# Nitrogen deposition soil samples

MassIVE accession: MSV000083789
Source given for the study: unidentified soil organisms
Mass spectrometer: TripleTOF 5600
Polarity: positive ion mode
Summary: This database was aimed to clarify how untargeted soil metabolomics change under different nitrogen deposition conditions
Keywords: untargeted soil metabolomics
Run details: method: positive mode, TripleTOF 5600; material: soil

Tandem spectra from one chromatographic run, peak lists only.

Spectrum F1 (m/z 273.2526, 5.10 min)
46.0701	87
109.1021	100
111.0821	34

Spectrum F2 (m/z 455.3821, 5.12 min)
95.0866	16
99.0836	5
109.0989	6
109.1038	4
175.1497	33
193.1606	17
211.1673	24
228.1990	100
259.1402	11

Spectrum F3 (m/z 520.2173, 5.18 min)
161.0528	10
161.0611	38
161.0717	21
163.0441	12
192.0802	46
193.0867	67
209.0420	19
209.0781	26
247.0608	16
273.0901	10
291.1012	19
293.1479	11
294.1470	12
323.1319	100
369.0994	24
383.1630	15
401.1256	30
485.2841	14

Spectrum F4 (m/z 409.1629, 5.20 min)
107.0514	5
133.0672	8
134.0714	6
147.0800	12
181.0817	10
209.0504	4
409.1568	100

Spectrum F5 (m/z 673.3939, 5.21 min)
80.0547	7
153.0989	2
252.1672	9
280.1511	9
393.2454	22
398.2102	15
627.3713	5
655.3474	5
655.3792	100

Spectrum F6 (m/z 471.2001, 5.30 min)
137.0555	8
167.0695	29
231.0778	10
247.0811	16
258.0680	7
259.0768	32
276.0838	15
277.0869	30
288.0807	11
291.0907	36
291.1054	19
305.0814	78
319.0973	76
321.0739	8
337.1050	33
337.1180	21
351.1227	100
351.1458	8

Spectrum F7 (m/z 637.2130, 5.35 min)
145.0284	12
155.0662	3
163.0802	3
177.0529	100
309.2007	13
325.1743	23
357.1235	28
381.1121	17
425.1114	8

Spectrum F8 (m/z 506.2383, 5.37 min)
95.0875	3
161.0614	9
189.1652	8
195.0390	5
231.0628	22
246.0758	7
295.1004	8
323.0885	100
354.2027	2
355.1176	62
407.3278	2
425.3333	2

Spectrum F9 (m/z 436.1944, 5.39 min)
87.0440	2
101.0605	3
119.0514	13
133.1026	3
173.0883	3
210.1242	5
218.1264	10
265.1071	3
275.1750	4
283.1193	3
285.1167	6
302.1884	8
303.1898	5
376.2582	100
377.2596	63
383.2321	10
400.1234	7

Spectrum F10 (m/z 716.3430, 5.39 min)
105.0703	16
121.0645	10
136.0709	4
147.0664	17
294.2400	21
295.2495	9
313.2297	9
327.1434	13
387.1780	100
409.1540	4
698.4020	19

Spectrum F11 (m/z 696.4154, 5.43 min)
105.0697	5
137.0959	3
173.1303	4
191.1413	5
195.1367	3
250.1729	3
257.1938	5
274.2273	5
275.2008	22
292.2268	100
293.2119	22
310.2074	3
310.2367	73
387.1819	5
409.1647	16
410.1566	9
410.1720	9
696.4157	4

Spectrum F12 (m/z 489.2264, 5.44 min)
69.0350	2
77.0410	2
80.0514	4
81.0340	2
83.0500	2
103.0544	2
105.0708	100
119.0497	13
121.0674	4
129.0553	3
249.1141	14
369.1690	4
443.0932	3
489.2292	11

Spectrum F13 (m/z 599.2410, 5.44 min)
105.0697	54
121.0640	7
124.9922	9
144.0249	14
153.0363	11
166.0376	45
185.0105	21
213.0663	19
226.0669	61
257.0354	27
286.0939	100
305.0733	18
346.1205	90
376.2593	9
377.0968	16
406.1519	97
406.6513	36
425.1285	49

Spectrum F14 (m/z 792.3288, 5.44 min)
105.0706	41
106.0739	17
121.0656	14
122.0690	5
147.0660	6
267.1249	11
268.1262	12
269.1298	4
281.1020	4
286.0980	5
346.1241	5
387.1815	44
388.1843	100
389.1864	73
404.2104	9
405.2094	22
406.1527	10
406.2128	17

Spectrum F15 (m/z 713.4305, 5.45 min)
105.0688	5
106.0741	3
129.0565	3
198.1475	2
257.1930	5
267.1232	6
275.1960	12
292.2271	95
293.1947	4
293.2124	4
309.1649	6
310.2375	100
387.1805	32
471.1183	11
472.1277	6

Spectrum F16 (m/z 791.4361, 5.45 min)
105.0704	21
106.0736	6
121.0652	8
122.0686	2
147.0654	3
267.1229	9
268.1261	4
281.1036	2
387.1805	48
388.1843	100
404.2069	11
405.2105	14

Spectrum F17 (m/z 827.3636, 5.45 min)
105.0708	70
106.0727	16
121.0650	30
122.0672	8
147.0643	10
260.0057	8
267.1258	16
289.0884	8
307.0994	8
321.1132	41
339.1289	9
354.0501	8
387.1831	100
388.1765	26
441.1059	24
441.1895	16
441.2516	12
563.1901	9

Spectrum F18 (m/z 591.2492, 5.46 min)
105.0688	56
121.0596	14
136.0385	20
139.0300	10
158.0473	55
218.0766	100
229.0506	46
278.1040	66
338.1369	48
398.1616	52
398.6703	35

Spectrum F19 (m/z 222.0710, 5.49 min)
74.9422	4
77.0402	13
91.0606	15
93.0759	100
98.9783	15
110.9744	48
121.0656	6

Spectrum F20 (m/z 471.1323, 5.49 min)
94.9825	4
98.9759	18
110.9764	5
124.9915	42
142.9998	3
152.9856	3
185.0114	20
203.0420	3
207.0634	3
219.0338	6
245.0499	17
263.0613	16
337.1091	7
351.0715	5
411.1020	7
411.1201	5
425.1244	56
471.1303	100

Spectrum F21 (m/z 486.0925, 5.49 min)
83.0801	2
89.9377	8
100.1129	100
105.0714	8
124.9915	18
169.9671	17
169.9809	3
233.9955	25
246.9973	17
247.0125	8
290.0261	5
451.2924	23

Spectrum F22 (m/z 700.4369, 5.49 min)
95.0867	4
105.0701	17
113.0958	4
121.0663	9
137.1286	4
149.1343	3
205.1593	3
233.2256	3
243.2109	8
261.2195	3
267.1300	4
278.2484	20
279.2366	37
296.2591	100
314.2672	10
387.1762	20
682.3279	4
700.4358	5

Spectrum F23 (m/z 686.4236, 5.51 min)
86.0943	36
185.1656	26
387.1814	76
409.1561	78
668.3619	75
669.3903	100

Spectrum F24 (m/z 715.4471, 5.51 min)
105.0690	32
121.0671	8
139.1130	5
170.1172	3
202.1462	26
241.1929	7
267.1260	4
276.2484	8
294.2350	46
294.2450	24
312.2554	96
387.1801	100
404.2064	28
619.3105	17

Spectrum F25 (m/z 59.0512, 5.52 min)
41.0410	4
42.0118	9
42.0164	3
43.0207	100
53.0034	6
54.0128	2
59.0507	3

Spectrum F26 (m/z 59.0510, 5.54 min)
41.0397	3
42.0127	10
43.0203	100
44.0307	2
54.0118	5
59.0499	8

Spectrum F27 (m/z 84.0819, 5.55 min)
41.0422	17
42.0377	100
43.0580	19
53.0068	4
57.9360	2

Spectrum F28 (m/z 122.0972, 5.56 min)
41.0415	5
51.0245	4
53.0427	9
65.0390	4
67.0528	6
77.0399	41
79.0546	50
92.0499	8
93.0625	5
106.0638	48
107.0724	23
120.0809	16
122.0945	100

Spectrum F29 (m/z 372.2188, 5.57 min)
60.0830	45
73.0470	42
73.0528	10
95.0878	12
98.9832	70
117.0702	20
121.1050	27
133.1059	21
135.0793	28
168.0874	24
223.1290	18
249.9873	58
266.9998	50
267.9991	100
268.0108	15
281.0495	31
319.2264	22
356.0704	23

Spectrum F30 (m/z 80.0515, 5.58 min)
50.0185	5
51.0261	9
52.0315	1
53.0419	31
78.0358	10
80.0511	100
